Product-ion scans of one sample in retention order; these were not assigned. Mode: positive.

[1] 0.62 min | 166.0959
121.088 [14]
120.085 [80]
119.074 [5]
118.069 [5]
105.048 [13]
104.057 [7]
103.057 [100]
95.050 [14]
93.072 [9]
91.056 [8]
79.057 [6]
77.041 [13]

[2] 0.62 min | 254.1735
238.132 [5]
225.143 [4]
218.054 [6]
217.076 [4]
213.075 [7]
197.121 [6]
196.117 [21]
195.115 [100]
194.135 [17]
181.100 [8]
179.115 [6]
169.140 [5]
168.130 [8]
167.118 [7]
154.072 [6]
134.076 [6]
125.072 [15]
121.084 [5]
110.070 [13]

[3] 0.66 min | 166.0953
130.069 [4]
121.087 [16]
120.085 [87]
118.066 [5]
107.053 [7]
106.040 [6]
105.045 [14]
104.057 [10]
103.057 [100]
98.063 [6]
96.047 [5]
95.052 [19]
93.075 [9]
92.060 [5]
91.057 [14]
80.046 [5]
79.053 [6]
77.042 [25]

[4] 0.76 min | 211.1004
197.068 [20]
196.070 [31]
191.911 [12]
185.111 [14]
183.090 [39]
181.083 [17]
179.060 [9]
169.074 [27]
168.069 [100]
167.066 [14]
166.062 [11]
142.052 [14]
138.136 [12]
110.075 [12]
104.053 [11]
95.062 [11]

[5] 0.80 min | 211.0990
198.071 [15]
197.069 [18]
196.065 [48]
184.098 [13]
183.092 [51]
181.092 [13]
169.074 [10]
168.070 [100]
138.136 [12]
136.940 [20]
134.076 [15]
114.097 [14]

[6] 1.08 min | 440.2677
437.206 [9]
392.191 [10]
330.080 [6]
320.161 [7]
266.138 [6]
250.203 [8]
244.133 [100]
235.116 [7]
231.170 [8]
230.112 [10]
227.113 [5]
215.142 [9]
215.052 [8]
213.094 [7]
204.099 [6]
201.132 [11]
197.129 [8]
184.149 [6]
169.138 [42]
167.049 [7]
147.082 [17]
130.054 [10]
116.038 [8]

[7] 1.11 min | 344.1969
245.117 [11]
244.124 [5]
233.114 [9]
229.130 [12]
227.104 [72]
226.167 [12]
217.057 [11]
213.084 [8]
210.089 [9]
209.083 [11]
208.052 [12]
202.133 [8]
201.128 [98]
183.118 [9]
167.107 [11]
156.101 [8]
144.057 [9]
125.072 [11]
123.098 [17]
116.075 [100]
102.054 [13]
86.099 [12]
84.047 [11]
72.082 [20]

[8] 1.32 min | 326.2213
259.052 [8]
251.121 [6]
248.080 [8]
214.137 [15]
213.125 [100]
212.062 [11]
198.097 [7]
190.038 [9]
183.146 [7]
169.131 [9]
166.102 [6]
128.055 [7]
86.098 [8]

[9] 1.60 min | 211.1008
197.073 [40]
196.071 [20]
193.983 [21]
184.089 [13]
183.156 [13]
183.090 [20]
182.157 [10]
169.068 [18]
168.070 [100]
110.075 [18]
72.083 [18]

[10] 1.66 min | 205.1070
188.067 [15]
170.067 [12]
159.094 [14]
158.083 [5]
148.063 [7]
147.066 [14]
146.064 [77]
145.085 [5]
144.083 [36]
143.076 [60]
142.068 [18]
132.083 [36]
131.067 [4]
130.068 [12]
120.090 [4]
119.072 [13]
118.067 [100]
117.063 [25]
116.055 [9]
115.056 [28]
104.053 [4]
91.055 [17]

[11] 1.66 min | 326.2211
314.156 [7]
306.163 [7]
254.121 [9]
230.173 [12]
229.158 [10]
214.128 [16]
213.127 [100]
211.148 [12]
184.187 [8]
183.113 [9]
181.100 [6]
172.038 [8]
167.156 [11]
140.068 [14]
120.041 [10]
119.052 [11]
116.070 [30]
96.084 [11]
86.100 [26]

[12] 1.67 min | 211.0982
198.080 [8]
197.072 [7]
196.064 [87]
193.077 [10]
191.073 [6]
184.098 [6]
183.098 [30]
181.040 [8]
179.059 [7]
169.078 [7]
168.070 [100]
167.074 [8]
145.053 [7]
142.059 [7]
141.058 [6]
128.005 [10]
118.059 [6]
95.050 [9]
77.041 [11]

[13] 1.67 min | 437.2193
419.190 [9]
412.107 [6]
321.155 [7]
316.091 [12]
303.170 [8]
261.119 [10]
244.131 [9]
241.092 [10]
235.112 [13]
213.135 [8]
207.116 [14]
206.108 [7]
203.106 [100]
189.069 [7]
188.071 [27]
181.100 [11]
169.140 [9]
166.062 [10]
159.089 [10]
158.061 [8]
146.065 [7]
145.084 [9]
144.088 [8]
138.027 [5]
137.082 [13]
136.079 [75]
119.059 [8]
116.073 [8]

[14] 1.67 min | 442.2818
383.180 [5]
350.695 [8]
345.190 [5]
331.159 [5]
329.178 [7]
327.192 [8]
326.212 [6]
261.047 [5]
244.131 [35]
233.064 [8]
231.117 [19]
230.118 [100]
217.095 [7]
213.093 [28]
209.121 [7]
205.101 [6]
204.100 [5]
197.130 [7]
188.075 [34]
185.163 [6]
185.091 [6]
178.085 [5]
173.120 [8]
153.100 [6]
147.072 [8]
146.061 [6]
133.059 [8]
130.054 [6]
116.073 [22]
86.092 [7]
70.068 [12]

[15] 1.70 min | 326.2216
267.096 [5]
263.100 [6]
215.127 [6]
214.134 [5]
213.126 [100]
190.037 [10]
184.155 [6]
181.057 [6]
173.982 [6]
172.042 [7]
167.150 [7]
146.030 [5]
130.083 [6]
116.074 [10]
110.074 [9]
98.063 [6]
86.099 [15]
70.067 [35]

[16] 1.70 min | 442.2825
407.924 [4]
244.128 [13]
231.115 [10]
230.116 [100]
227.104 [6]
214.092 [8]
213.088 [14]
205.102 [4]
203.100 [4]
189.078 [13]
188.072 [25]
185.171 [10]
185.093 [5]
173.129 [6]
147.090 [6]
146.069 [6]
128.106 [9]
116.073 [4]
86.097 [20]
70.067 [18]

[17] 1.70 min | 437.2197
363.146 [6]
325.234 [6]
309.170 [6]
287.063 [6]
272.173 [7]
271.143 [5]
244.120 [12]
237.080 [8]
230.105 [5]
213.112 [5]
211.140 [11]
208.135 [6]
207.115 [30]
206.108 [8]
205.093 [11]
204.108 [17]
203.104 [100]
199.067 [9]
189.078 [38]
188.071 [26]
185.102 [6]
159.097 [14]
137.087 [10]
136.078 [53]
116.073 [9]
70.067 [16]

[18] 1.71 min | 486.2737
374.162 [5]
355.149 [5]
300.125 [7]
293.077 [6]
288.209 [10]
279.190 [6]
275.146 [5]
274.143 [6]
261.119 [16]
250.123 [8]
246.111 [7]
245.115 [100]
244.126 [8]
243.143 [13]
242.150 [23]
225.126 [17]
216.101 [9]
215.108 [6]
213.094 [6]
211.061 [7]
208.108 [9]
198.088 [9]
197.129 [9]
189.148 [8]
172.104 [6]
169.074 [11]
168.105 [11]
148.063 [8]
131.120 [8]
120.083 [8]
86.105 [7]
84.082 [10]

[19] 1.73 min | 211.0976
200.067 [5]
197.072 [17]
196.065 [53]
193.078 [8]
184.097 [12]
183.094 [58]
182.084 [16]
169.074 [40]
168.071 [100]
167.057 [5]
156.080 [5]
143.064 [5]
142.051 [5]
114.083 [5]
110.061 [5]
98.042 [5]

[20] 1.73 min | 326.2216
235.131 [4]
229.140 [5]
225.161 [5]
214.130 [16]
213.126 [100]
193.078 [5]
183.147 [8]
116.075 [10]
86.099 [9]
70.068 [11]

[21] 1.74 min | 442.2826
244.134 [11]
231.124 [11]
230.117 [100]
213.091 [15]
203.099 [5]
185.167 [12]
147.080 [7]
86.098 [11]
70.066 [6]

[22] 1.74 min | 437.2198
344.680 [5]
335.219 [5]
262.139 [8]
255.097 [5]
248.140 [7]
222.101 [6]
211.107 [9]
209.107 [6]
207.115 [15]
203.105 [100]
199.103 [6]
190.069 [6]
188.075 [13]
183.156 [7]
158.133 [10]
146.060 [8]
139.089 [6]
137.081 [18]
136.083 [27]
110.074 [8]
99.012 [8]
86.099 [9]
70.067 [11]

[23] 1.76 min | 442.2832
244.133 [9]
231.119 [9]
230.116 [100]
214.095 [5]
213.090 [14]
185.167 [12]
86.099 [10]
70.067 [6]

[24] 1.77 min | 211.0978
197.072 [11]
196.065 [44]
184.093 [7]
183.093 [38]
169.073 [14]
168.070 [100]

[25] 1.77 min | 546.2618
543.273 [7]
426.134 [4]
359.209 [4]
341.162 [4]
333.150 [18]
332.145 [100]
331.149 [8]
316.195 [10]
314.143 [9]
298.174 [4]
296.126 [8]
282.137 [4]
236.097 [4]
235.097 [38]
230.112 [24]
217.086 [10]
215.138 [9]
213.083 [6]
212.095 [5]
203.116 [8]
199.070 [4]
195.080 [5]
187.108 [26]
186.092 [7]
185.095 [29]
169.072 [4]
158.105 [6]
157.100 [21]
136.061 [4]
119.083 [9]
86.099 [6]
70.070 [5]

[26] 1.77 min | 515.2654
303.139 [11]
302.140 [100]
284.130 [6]
244.135 [4]
205.084 [6]
186.125 [24]
169.101 [7]
155.088 [18]
148.065 [4]
141.102 [9]
127.088 [11]

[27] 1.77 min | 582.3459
566.299 [9]
564.315 [7]
537.316 [10]
483.270 [14]
466.256 [10]
465.245 [21]
437.252 [6]
368.200 [24]
361.181 [7]
352.176 [7]
351.175 [30]
345.248 [6]
343.235 [18]
337.089 [9]
326.327 [11]
299.121 [8]
253.055 [7]
244.174 [7]
241.094 [8]
240.137 [45]
239.146 [12]
220.092 [6]
216.145 [19]
215.143 [100]
212.106 [10]
209.130 [7]
199.067 [6]
195.083 [7]
169.137 [10]
136.061 [7]
130.107 [10]
129.105 [63]
113.030 [6]
101.116 [6]
84.082 [21]
70.061 [6]

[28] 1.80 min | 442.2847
244.131 [9]
231.119 [11]
230.117 [100]
213.091 [14]
185.168 [11]
133.066 [4]
86.098 [13]
70.067 [7]

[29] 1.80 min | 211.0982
197.069 [9]
196.066 [43]
183.094 [31]
169.073 [14]
168.071 [100]

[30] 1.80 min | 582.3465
564.315 [8]
508.200 [8]
500.897 [12]
483.237 [8]
466.246 [9]
465.257 [12]
387.146 [7]
384.704 [11]
370.202 [7]
368.193 [17]
351.168 [29]
343.230 [13]
330.196 [8]
300.125 [9]
288.133 [8]
264.104 [7]
251.118 [7]
241.138 [8]
240.141 [55]
239.155 [11]
235.161 [7]
230.115 [7]
222.124 [8]
217.135 [8]
216.147 [51]
215.140 [100]
212.107 [25]
208.154 [8]
169.123 [8]
168.122 [7]
167.087 [8]
153.068 [7]
136.076 [8]
129.104 [38]
85.084 [7]
84.048 [15]

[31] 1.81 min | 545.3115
440.532 [9]
371.012 [7]
333.147 [18]
332.147 [52]
331.162 [16]
327.180 [7]
326.166 [7]
316.189 [25]
315.140 [7]
314.141 [22]
286.151 [7]
285.117 [7]
272.161 [10]
264.135 [7]
258.151 [8]
255.138 [8]
230.115 [85]
223.074 [8]
217.085 [7]
216.137 [7]
215.143 [100]
203.107 [9]
202.119 [22]
196.084 [12]
195.079 [11]
187.104 [10]
185.094 [11]
183.118 [9]
171.113 [9]
167.082 [12]
157.101 [13]
155.078 [8]
119.083 [11]
95.062 [8]
74.064 [9]
70.067 [7]

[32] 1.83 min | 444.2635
245.136 [7]
244.132 [100]
233.073 [5]
231.119 [7]
230.117 [73]
227.107 [22]
213.091 [12]
197.128 [4]
185.170 [7]
173.132 [16]
147.078 [35]
130.053 [6]
86.098 [7]
70.067 [8]

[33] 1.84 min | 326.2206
304.058 [6]
273.120 [9]
270.126 [7]
247.097 [6]
243.115 [7]
241.122 [5]
237.149 [7]
229.153 [7]
222.092 [5]
218.082 [6]
214.134 [20]
213.124 [100]
198.097 [5]
191.029 [5]
190.030 [9]
184.153 [5]
183.156 [9]
176.082 [8]
172.044 [8]
170.062 [6]
160.079 [7]
141.066 [7]
140.091 [7]
136.076 [7]
130.047 [10]
122.068 [7]
121.056 [5]
120.076 [8]
117.077 [6]
116.069 [9]
110.074 [9]
98.063 [17]
87.101 [5]
86.097 [9]
84.082 [10]
70.067 [7]

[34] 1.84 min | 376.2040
374.155 [10]
358.186 [11]
343.155 [11]
341.166 [17]
313.203 [19]
312.193 [100]
294.186 [12]
267.170 [14]
239.146 [79]
238.152 [11]
229.162 [42]
224.082 [14]
221.134 [11]
220.158 [9]
217.108 [17]
211.098 [10]
200.104 [10]
197.130 [25]
192.114 [13]
186.101 [13]
182.110 [9]
181.095 [10]
163.093 [16]
155.080 [14]
153.101 [25]
153.042 [12]
151.087 [12]
149.026 [13]
148.078 [11]
145.053 [15]
138.084 [11]
136.080 [17]
125.076 [13]
96.084 [9]
86.099 [19]
70.073 [10]

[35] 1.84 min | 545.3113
332.165 [14]
331.163 [17]
317.196 [10]
316.187 [23]
314.144 [15]
313.154 [11]
298.177 [12]
271.101 [4]
268.129 [4]
252.106 [5]
245.080 [6]
244.126 [9]
231.120 [10]
230.117 [70]
217.117 [4]
216.140 [14]
215.142 [100]
213.091 [8]
212.104 [7]
203.105 [6]
202.119 [7]
199.110 [11]
195.082 [15]
186.162 [5]
186.094 [9]
185.094 [6]
184.104 [4]
171.121 [10]
153.103 [4]
147.079 [4]
130.054 [5]
119.084 [14]
74.061 [9]

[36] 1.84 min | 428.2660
314.175 [4]
245.135 [13]
244.130 [100]
227.103 [8]
157.135 [13]
148.077 [4]
147.079 [38]
130.053 [7]

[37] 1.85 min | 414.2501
354.177 [4]
301.153 [5]
290.106 [4]
259.094 [4]
253.095 [6]
249.972 [6]
246.116 [5]
245.130 [15]
244.132 [100]
243.135 [5]
242.192 [4]
231.044 [5]
228.108 [5]
227.105 [15]
214.127 [6]
213.127 [61]
205.075 [7]
203.113 [4]
200.148 [6]
187.132 [6]
185.172 [7]
172.154 [5]
171.146 [8]
167.123 [4]
158.085 [5]
148.086 [5]
147.078 [14]
144.126 [6]
130.112 [5]
130.052 [8]
116.071 [8]
84.053 [9]
71.069 [7]
70.067 [9]

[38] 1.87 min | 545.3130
332.165 [5]
331.161 [17]
316.191 [20]
314.144 [5]
313.168 [5]
298.174 [5]
296.130 [6]
285.159 [5]
269.128 [6]
230.116 [97]
216.141 [8]
215.142 [100]
213.097 [9]
212.106 [5]
202.120 [12]
199.114 [5]
195.081 [15]
181.098 [6]
153.100 [6]
119.084 [16]
74.062 [8]
70.067 [7]

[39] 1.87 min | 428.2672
314.177 [5]
262.109 [5]
249.841 [5]
245.139 [14]
244.131 [100]
237.106 [4]
230.115 [6]
227.102 [19]
226.149 [4]
221.096 [6]
217.125 [11]
199.184 [10]
197.135 [6]
185.137 [12]
181.057 [4]
157.140 [8]
153.068 [4]
147.079 [48]
130.051 [12]
126.051 [5]
116.073 [5]
86.097 [5]
70.066 [9]

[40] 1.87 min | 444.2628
378.168 [5]
328.195 [7]
327.181 [12]
326.181 [6]
326.074 [5]
247.037 [5]
245.130 [12]
244.133 [100]
237.107 [5]
231.118 [12]
230.118 [48]
229.125 [8]
228.103 [8]
227.103 [33]
214.102 [6]
213.100 [20]
203.108 [5]
201.127 [7]
198.132 [7]
197.129 [43]
185.166 [13]
185.102 [6]
184.152 [5]
181.105 [5]
176.125 [4]
174.134 [5]
173.127 [24]
169.136 [38]
167.080 [5]
147.077 [35]
130.051 [6]
128.114 [9]
116.073 [13]
99.050 [6]
86.100 [10]
70.068 [23]

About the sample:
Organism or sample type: Pseudomonas aeruginosa
Instrument: microTOF LC
Sample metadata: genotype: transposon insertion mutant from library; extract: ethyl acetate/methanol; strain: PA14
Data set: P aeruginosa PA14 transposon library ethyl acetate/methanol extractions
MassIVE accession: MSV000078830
